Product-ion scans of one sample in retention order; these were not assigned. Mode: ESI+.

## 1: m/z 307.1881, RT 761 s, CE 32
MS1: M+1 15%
main peaks, > 20 %: m/z 307.1891
other peaks, ≤ 20 %: m/z 220.8826 84.9600 80.9483 202.8739 222.8837 216.7495 97.1030

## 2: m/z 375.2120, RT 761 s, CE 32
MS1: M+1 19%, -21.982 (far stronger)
main peaks, > 20 %: m/z 375.2122
other peaks, ≤ 20 %: m/z 355.2073 165.1269 339.1921 79.8990 248.9133 147.1178 258.1157 127.8841

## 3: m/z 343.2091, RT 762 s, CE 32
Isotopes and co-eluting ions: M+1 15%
main peaks, > 20 %: m/z 343.2093
other peaks, ≤ 20 %: m/z 311.1191 84.9600 329.1268

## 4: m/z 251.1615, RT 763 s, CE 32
main peaks, > 20 %: m/z 98.9845 173.0114 206.9790
other peaks, ≤ 20 %: m/z 161.0108 236.9913 188.9694 174.9931 204.9309 106.9642 222.9409 84.9597 218.9772 219.0566 158.9941

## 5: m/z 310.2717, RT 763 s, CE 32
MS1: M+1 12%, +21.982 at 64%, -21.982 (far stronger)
main peaks, > 20 %: m/z 310.2720 84.9599 297.0639
other peaks, ≤ 20 %: m/z 241.0385 279.0571 149.0600 223.0250 102.9701 208.8838 296.9159 209.8834 143.0019 80.9477 263.8906

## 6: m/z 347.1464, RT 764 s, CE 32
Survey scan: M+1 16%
main peaks, > 20 %: m/z 347.1419
other peaks, ≤ 20 %: m/z 303.1499 80.9472 233.0677 93.0487

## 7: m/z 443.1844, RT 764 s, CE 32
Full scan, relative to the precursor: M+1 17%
main peaks, > 20 %: m/z 142.9386
other peaks, ≤ 20 %: m/z 142.9152 233.0697 70.9795 76.8953 291.9221 230.7569

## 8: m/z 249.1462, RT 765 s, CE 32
main peaks, > 20 %: m/z 184.8833

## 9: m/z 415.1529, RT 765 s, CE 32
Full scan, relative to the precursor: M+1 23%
main peaks, > 20 %: m/z 142.9385
other peaks, ≤ 20 %: m/z 369.1245 142.9619 302.1491 313.2116 248.0387

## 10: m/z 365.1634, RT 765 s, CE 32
main peaks, > 20 %: m/z 351.1478 333.1373
other peaks, ≤ 20 %: m/z 336.9322 315.1253 218.8682

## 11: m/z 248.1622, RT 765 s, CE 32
main peaks, > 20 %: m/z 248.1645 220.9055 202.8966 185.9981 216.0112 99.0798
other peaks, ≤ 20 %: m/z 159.0655 185.9092 84.9598 80.9477 55.9344 90.9476 142.9787 156.8895

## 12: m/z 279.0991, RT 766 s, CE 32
main peaks, > 20 %: m/z 279.0974 149.0231
other peaks, ≤ 20 %: m/z 84.9598 217.0009 232.9265 208.8836 235.0078 233.0688 247.0098 205.0012 265.0227 80.9479 223.0717 186.9905

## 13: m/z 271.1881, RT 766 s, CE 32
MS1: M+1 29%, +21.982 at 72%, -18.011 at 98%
main peaks, > 20 %: m/z 271.1889
other peaks, ≤ 20 %: m/z 84.9599 224.9530 242.9634 224.9019 211.9366 257.1080 242.9077 256.9674 80.9492 212.9040 238.8851 201.9200

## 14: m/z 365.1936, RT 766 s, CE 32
main peaks, > 20 %: m/z 351.1480 333.1372
other peaks, ≤ 20 %: m/z 365.1927 315.1257 336.9324

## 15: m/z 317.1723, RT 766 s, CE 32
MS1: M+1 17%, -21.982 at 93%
main peaks, > 20 %: m/z 317.1728
other peaks, ≤ 20 %: m/z 201.0473

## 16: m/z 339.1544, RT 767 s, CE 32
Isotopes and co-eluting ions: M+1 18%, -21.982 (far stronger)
main peaks, > 20 %: m/z 339.1513
other peaks, ≤ 20 %: m/z 311.0483 310.9279 220.8805 202.8721 322.9475 304.9409 218.8674 62.9820 163.0070 144.9993 120.0852 202.9283

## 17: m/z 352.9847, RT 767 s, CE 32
main peaks, > 20 %: m/z 352.9895 274.9783
other peaks, ≤ 20 %: m/z 76.0830

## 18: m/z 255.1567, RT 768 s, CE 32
main peaks, > 20 %: m/z 84.9598 222.9942 213.0107 208.9789 241.0041 194.9984
other peaks, ≤ 20 %: m/z 164.9887 226.9802 196.9194 139.0728 240.9360 190.9685 225.0441 196.9569

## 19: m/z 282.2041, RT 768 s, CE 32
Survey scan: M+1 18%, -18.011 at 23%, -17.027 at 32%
main peaks, > 20 %: m/z 250.1777
other peaks, ≤ 20 %: m/z 84.9599 253.8814

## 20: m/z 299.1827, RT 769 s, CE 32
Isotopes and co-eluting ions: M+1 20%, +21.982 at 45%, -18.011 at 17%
main peaks, > 20 %: m/z 299.1859
other peaks, ≤ 20 %: m/z 84.9600 285.0259 283.0423 285.8575 285.1366 255.8635 270.8162 272.8531 253.8529 267.1291 271.8567 281.0514

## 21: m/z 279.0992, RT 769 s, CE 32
main peaks, > 20 %: m/z 149.0233 84.9601 232.9270 235.0102 217.0004 233.0722 208.8854 80.9483
other peaks, ≤ 20 %: m/z 247.0150 214.9188 265.9398 201.0461 205.0015 251.0789

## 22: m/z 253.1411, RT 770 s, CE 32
main peaks, > 20 %: m/z 98.9844 207.1010 84.9598 235.0961 238.9484 175.0073 197.1196
other peaks, ≤ 20 %: m/z 163.0056 224.9327 221.1546 220.9370 206.9276 193.0181 80.9481

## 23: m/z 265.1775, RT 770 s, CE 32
main peaks, > 20 %: m/z 220.9971 84.9599 202.9857 227.9523 232.9960 251.0082 237.9088 176.9020 234.9604 220.9497 236.9573 208.8842 190.9837 146.9751

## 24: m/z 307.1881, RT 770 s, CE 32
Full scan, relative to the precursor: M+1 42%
main peaks, > 20 %: m/z 307.1908
other peaks, ≤ 20 %: m/z 80.9483 84.9596 222.8861 278.8489 218.8678 220.8832 202.8724 205.8772 68.0713

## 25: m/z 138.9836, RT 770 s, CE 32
main peaks, > 20 %: m/z 122.2110

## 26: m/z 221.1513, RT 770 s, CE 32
main peaks, > 20 %: m/z 221.1542 163.0062 175.0061 84.9599 161.0124 144.9954 160.9898 207.0137
other peaks, ≤ 20 %: m/z 118.9806 175.1130 90.9768 134.9753 206.9295 99.0815

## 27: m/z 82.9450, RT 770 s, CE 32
main peaks, > 20 %: m/z 55.0546 56.0499
other peaks, ≤ 20 %: m/z 82.9449

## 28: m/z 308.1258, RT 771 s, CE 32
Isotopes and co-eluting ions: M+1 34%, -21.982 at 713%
main peaks, > 20 %: m/z 308.1225 208.8855
other peaks, ≤ 20 %: m/z 262.8974 72.9373 80.9482 236.8788 84.9608 190.8767 90.9478

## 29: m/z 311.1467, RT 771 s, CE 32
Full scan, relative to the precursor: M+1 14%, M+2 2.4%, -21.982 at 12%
main peaks, > 20 %: m/z 311.1466
other peaks, ≤ 20 %: m/z 267.1570

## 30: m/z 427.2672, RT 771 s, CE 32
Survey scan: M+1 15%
main peaks, > 20 %: m/z 427.2671
other peaks, ≤ 20 %: m/z 106.8093 51.9888 327.3530

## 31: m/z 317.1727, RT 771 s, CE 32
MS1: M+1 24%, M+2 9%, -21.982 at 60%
main peaks, > 20 %: m/z 317.1754
other peaks, ≤ 20 %: m/z 201.0440 302.9474 218.8904 173.0515 80.9493 84.9589 314.2046 95.0863 75.9937

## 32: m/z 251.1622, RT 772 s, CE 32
main peaks, > 20 %: m/z 98.9843 173.0117 161.0117 206.9788 236.9936
other peaks, ≤ 20 %: m/z 188.9701 218.9806 219.0180 219.0560 80.9481 143.0013 84.9600 174.9922 99.0811

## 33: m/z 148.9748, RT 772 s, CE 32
main peaks, > 20 %: m/z 84.9599
other peaks, ≤ 20 %: m/z 121.0288 55.0389

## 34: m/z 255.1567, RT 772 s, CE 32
main peaks, > 20 %: m/z 84.9599 222.9942 213.0109 241.0053 208.9793 194.9990 240.9391 164.9883 196.9207
other peaks, ≤ 20 %: m/z 226.9900 190.9690 196.9585 139.0740 146.9792

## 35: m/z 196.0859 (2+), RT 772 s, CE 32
main peaks, > 20 %: m/z 149.9612 105.9349 131.9495 117.9346
other peaks, ≤ 20 %: m/z 89.9401 163.9770 167.9717 72.9373 71.9295 118.9428 119.9501 55.9348 90.9475 73.9450

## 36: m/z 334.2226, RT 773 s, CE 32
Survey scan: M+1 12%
main peaks, > 20 %: m/z 80.1037 274.9333 275.0498 202.0497 68.0423

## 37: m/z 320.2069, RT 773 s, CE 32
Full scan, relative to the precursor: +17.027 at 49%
main peaks, > 20 %: m/z 221.8851 219.8693 203.8737 260.9179 305.9417 220.8785 202.8706 84.9596 204.8783 84.9370 222.9373

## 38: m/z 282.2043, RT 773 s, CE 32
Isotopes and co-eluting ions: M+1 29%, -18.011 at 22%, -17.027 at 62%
main peaks, > 20 %: m/z 250.1780
other peaks, ≤ 20 %: m/z 253.8790

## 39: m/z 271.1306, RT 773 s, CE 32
main peaks, > 20 %: m/z 164.0711 253.1340
other peaks, ≤ 20 %: m/z 84.9595 120.0804 229.0981 146.0606 257.0364 211.9365 224.9608 164.1013 164.0399 185.1093 211.0895 238.9681

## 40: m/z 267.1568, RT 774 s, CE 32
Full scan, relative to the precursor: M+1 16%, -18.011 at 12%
main peaks, > 20 %: m/z 267.1548
other peaks, ≤ 20 %: m/z 235.1662 84.9598 238.9681 220.9538 253.1343 178.8968 80.9476 220.9089 140.8946 206.9299 57.0706 81.0692 76.8893

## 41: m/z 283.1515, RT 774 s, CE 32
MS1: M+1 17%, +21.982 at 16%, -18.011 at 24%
main peaks, > 20 %: m/z 283.1507
other peaks, ≤ 20 %: m/z 84.9595 251.1803 269.8952 89.0598 109.1000 268.9907 95.0843

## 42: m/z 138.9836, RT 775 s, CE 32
main peaks, > 20 %: m/z 125.0385 55.0194

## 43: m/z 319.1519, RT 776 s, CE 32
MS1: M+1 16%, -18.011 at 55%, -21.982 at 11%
main peaks, > 20 %: m/z 263.0895 220.8840 218.8671 202.8738 304.9429
other peaks, ≤ 20 %: m/z 219.8759 201.8663 84.9600 67.9355 203.8789 234.9022 216.8909 51.9404 84.9377

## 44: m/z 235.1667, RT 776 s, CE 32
main peaks, > 20 %: m/z 207.0577 189.0452 84.9600 206.9272 179.1081 188.9693 140.8955 220.9064 145.0189 106.9638 158.9064 57.0705 95.0865 100.9922

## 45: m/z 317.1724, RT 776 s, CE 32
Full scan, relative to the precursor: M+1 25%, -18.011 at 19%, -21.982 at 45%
main peaks, > 20 %: m/z 317.1768 201.0446
other peaks, ≤ 20 %: m/z 84.9597 302.9505 173.0485 218.8906 299.2064 216.1709 215.1445 216.8765 285.1335 265.7987

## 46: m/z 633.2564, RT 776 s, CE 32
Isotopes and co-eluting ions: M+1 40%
main peaks, > 20 %: m/z 299.1396 633.2501
other peaks, ≤ 20 %: m/z 427.1469 205.0980 255.1152 302.7983 429.1651 301.1253 80.9482 271.1467 430.7385

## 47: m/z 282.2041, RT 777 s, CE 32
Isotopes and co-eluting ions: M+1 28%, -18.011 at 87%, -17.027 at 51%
main peaks, > 20 %: m/z 250.1780
other peaks, ≤ 20 %: m/z 84.9600 253.8808 134.0973

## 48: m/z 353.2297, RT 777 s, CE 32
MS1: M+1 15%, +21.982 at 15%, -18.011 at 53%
main peaks, > 20 %: m/z 353.2339
other peaks, ≤ 20 %: m/z 274.9793 80.9481 324.9497 59.9174

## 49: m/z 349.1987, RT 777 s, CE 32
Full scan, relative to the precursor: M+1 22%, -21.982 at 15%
main peaks, > 20 %: m/z 349.1978
other peaks, ≤ 20 %: m/z 272.9792 139.0147

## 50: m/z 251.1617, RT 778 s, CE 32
main peaks, > 20 %: m/z 98.9844 173.0106 206.9806 161.0104
other peaks, ≤ 20 %: m/z 236.9921 188.9706 219.0151 219.0559 99.0809 84.9597 80.9480 218.9762 174.9926 191.0214

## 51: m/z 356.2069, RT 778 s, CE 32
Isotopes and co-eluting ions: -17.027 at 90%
main peaks, > 20 %: m/z 86.0967 162.1126 258.0080 165.0900 158.9330 99.8964

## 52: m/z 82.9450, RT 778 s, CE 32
main peaks, > 20 %: m/z 55.0546 56.0497

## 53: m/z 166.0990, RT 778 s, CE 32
main peaks, > 20 %: m/z 106.9640 104.9485 91.9401
other peaks, ≤ 20 %: m/z 152.9696 84.9599 74.9377 92.9483 134.9588 88.9533 120.9433 105.9660 122.9582 58.9430 75.9453

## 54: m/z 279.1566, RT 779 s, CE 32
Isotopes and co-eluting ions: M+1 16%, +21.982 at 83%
main peaks, > 20 %: m/z 149.0236 84.9597 216.9967 232.9204 233.0633 208.8803 235.0087
other peaks, ≤ 20 %: m/z 247.0080 80.9471 251.0729 204.9995 265.0233 190.8705 81.0689

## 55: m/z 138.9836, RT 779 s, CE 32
main peaks, > 20 %: m/z 56.2902 50.2653

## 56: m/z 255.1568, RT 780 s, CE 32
main peaks, > 20 %: m/z 84.9598 255.1603 222.9940 213.0107 145.0176 208.9801 241.0056 163.0276 226.9895 195.0000 181.1217 164.9883 199.1321 240.9398

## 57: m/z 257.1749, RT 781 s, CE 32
main peaks, > 20 %: m/z 242.9290 84.9597 210.9475 80.9482 216.9153 200.9258 221.1539
other peaks, ≤ 20 %: m/z 197.9593 146.9747 200.0154 224.9170 243.0943 197.9196 182.9090

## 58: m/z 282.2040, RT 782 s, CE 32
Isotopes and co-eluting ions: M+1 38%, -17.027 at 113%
main peaks, > 20 %: m/z 250.1779
other peaks, ≤ 20 %: m/z 84.9603 184.0738 253.8804 80.9488 134.0957

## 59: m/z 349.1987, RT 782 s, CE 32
main peaks, > 20 %: m/z 272.9828 139.0154
other peaks, ≤ 20 %: m/z 196.9757 215.0213

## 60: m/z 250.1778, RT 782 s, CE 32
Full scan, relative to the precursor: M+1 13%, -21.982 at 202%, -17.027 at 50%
main peaks, > 20 %: m/z 250.1801
other peaks, ≤ 20 %: m/z 98.9848 173.0099 221.9040 206.9806 188.9688 80.9478 232.0789 203.8956 145.9668 146.9746 219.0541 84.9597 99.0801

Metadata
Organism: Homo sapiens
Mass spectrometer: Thermo Q Exactive HF-X Orbitrap
Sample: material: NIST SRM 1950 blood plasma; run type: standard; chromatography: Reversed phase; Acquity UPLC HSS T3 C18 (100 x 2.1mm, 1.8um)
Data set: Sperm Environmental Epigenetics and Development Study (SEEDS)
